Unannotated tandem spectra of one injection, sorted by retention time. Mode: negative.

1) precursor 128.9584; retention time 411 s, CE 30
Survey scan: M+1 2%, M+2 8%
119.1068=93,
114.9110=91,
113.0294=90,
100.9024=96,
96.9659=87,
78.0225=100,
77.0399=76,
77.0342=100,
76.8998=99,
68.9803=99,
68.0440=92,
67.9276=81,
64.9072=94,
62.0708=75,
56.0112=83,
53.9654=82

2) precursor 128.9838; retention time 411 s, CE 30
109.7146=100,
107.7664=94,
64.7533=97,
55.1157=94

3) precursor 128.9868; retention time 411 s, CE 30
124.9475=89,
120.8777=93,
97.4373=100

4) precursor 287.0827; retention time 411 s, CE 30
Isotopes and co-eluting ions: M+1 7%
287.0829=100,
272.0590=13,
129.3003=1,
118.9297=2,
59.6800=1

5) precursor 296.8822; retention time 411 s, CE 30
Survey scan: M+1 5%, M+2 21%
128.9585=100

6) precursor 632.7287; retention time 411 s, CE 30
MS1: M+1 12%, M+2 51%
296.8824=17,
212.9206=7,
128.9585=100

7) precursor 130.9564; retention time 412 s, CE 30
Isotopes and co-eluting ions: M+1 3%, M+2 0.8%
121.6303=100,
115.6978=87,
102.1013=81,
86.3462=85,
67.2899=94,
59.7503=86

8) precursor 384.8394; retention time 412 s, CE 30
225.8491=7,
213.2238=63,
187.1825=7,
130.9565=99,
129.9629=7,
128.9586=100,
92.0590=7,
81.0910=7

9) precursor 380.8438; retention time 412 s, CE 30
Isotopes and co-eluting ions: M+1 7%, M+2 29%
128.9585=100

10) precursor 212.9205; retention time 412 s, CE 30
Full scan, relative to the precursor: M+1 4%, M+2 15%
128.9585=100

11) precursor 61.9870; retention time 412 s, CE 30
61.9870=100

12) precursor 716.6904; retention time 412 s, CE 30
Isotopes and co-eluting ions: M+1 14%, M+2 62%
380.8438=3,
296.8823=19,
212.9206=8,
128.9585=100

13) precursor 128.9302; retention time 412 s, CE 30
113.6895=95,
82.3493=83,
67.1625=100,
58.7327=91

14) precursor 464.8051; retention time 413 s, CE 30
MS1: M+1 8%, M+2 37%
212.9205=4,
128.9585=100

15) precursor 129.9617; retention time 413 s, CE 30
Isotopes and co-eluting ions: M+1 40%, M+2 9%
118.4327=94,
111.7463=92,
108.4678=100,
82.2364=87,
67.3644=81,
53.3128=83

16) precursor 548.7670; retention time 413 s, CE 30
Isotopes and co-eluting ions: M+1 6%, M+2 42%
296.8827=7,
212.9206=6,
128.9585=100

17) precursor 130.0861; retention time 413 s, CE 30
130.0863=100,
97.6931=5,
63.9436=4

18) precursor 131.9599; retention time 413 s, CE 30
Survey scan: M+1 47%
107.7500=69,
97.9182=78,
96.1097=100,
83.8456=90,
82.9591=75,
69.7831=77,
64.4156=77

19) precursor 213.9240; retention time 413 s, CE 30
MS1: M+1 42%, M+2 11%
130.0862=100,
129.9621=11,
128.9586=5

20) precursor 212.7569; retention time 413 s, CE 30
128.9585=100

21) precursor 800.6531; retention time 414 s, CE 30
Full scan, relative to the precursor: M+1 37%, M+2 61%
380.8444=8,
296.8825=23,
212.9206=8,
128.9585=100

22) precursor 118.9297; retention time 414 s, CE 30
109.9417=100,
104.1164=81,
100.1336=89,
100.0506=88,
92.1116=82,
88.0654=86,
85.8875=100,
76.0632=84,
68.9633=89,
56.9926=82,
55.9477=79,
55.0486=84,
53.9611=87,
52.9306=83,
52.0456=83

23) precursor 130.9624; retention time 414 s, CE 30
88.4714=93,
52.8721=100

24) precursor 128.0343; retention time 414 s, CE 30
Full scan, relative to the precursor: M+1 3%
128.0341=100,
120.5273=3,
55.6552=3,
50.7886=3

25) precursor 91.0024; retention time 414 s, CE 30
76.2297=100,
50.4554=92

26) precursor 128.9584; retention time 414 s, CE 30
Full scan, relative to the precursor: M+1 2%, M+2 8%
110.6169=93,
101.8669=100

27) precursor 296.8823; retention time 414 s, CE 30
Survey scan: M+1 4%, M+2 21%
128.9585=100

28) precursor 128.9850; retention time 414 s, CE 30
76.7569=100,
65.8539=98,
64.4995=96,
53.3626=92

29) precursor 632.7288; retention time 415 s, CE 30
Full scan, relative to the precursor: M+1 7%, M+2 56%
296.8826=12,
212.9207=6,
128.9585=100

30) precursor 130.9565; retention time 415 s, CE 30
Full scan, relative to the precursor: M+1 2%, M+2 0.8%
121.9380=98,
104.3006=100,
88.8301=97,
62.4193=86,
54.4392=82

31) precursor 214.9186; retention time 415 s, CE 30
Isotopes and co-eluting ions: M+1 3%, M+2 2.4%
130.9564=85,
128.9585=100

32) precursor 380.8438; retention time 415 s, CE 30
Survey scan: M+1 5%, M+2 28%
128.9585=100

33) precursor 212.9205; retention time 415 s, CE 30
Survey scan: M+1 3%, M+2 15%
128.9585=100

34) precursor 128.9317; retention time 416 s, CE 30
90.4860=100,
54.8010=84

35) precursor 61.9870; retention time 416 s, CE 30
61.9870=100

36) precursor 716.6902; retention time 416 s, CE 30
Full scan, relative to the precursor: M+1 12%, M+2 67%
380.8446=4,
296.8824=21,
212.9207=8,
128.9585=100

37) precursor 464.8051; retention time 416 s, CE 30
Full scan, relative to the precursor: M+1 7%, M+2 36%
212.9209=3,
128.9585=100

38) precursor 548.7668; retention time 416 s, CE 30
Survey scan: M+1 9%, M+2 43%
296.8826=8,
212.9206=7,
128.9585=100

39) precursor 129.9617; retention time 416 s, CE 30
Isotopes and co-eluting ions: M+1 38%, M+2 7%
72.8712=100

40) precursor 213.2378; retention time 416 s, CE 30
128.9585=100

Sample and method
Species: Arabidopsis thaliana
Acquired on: Thermo Q Exactive HF hybrid Orbitrap
Sample: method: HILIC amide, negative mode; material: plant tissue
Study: Arabidopsis Nit1 knockout metabolomics
Repository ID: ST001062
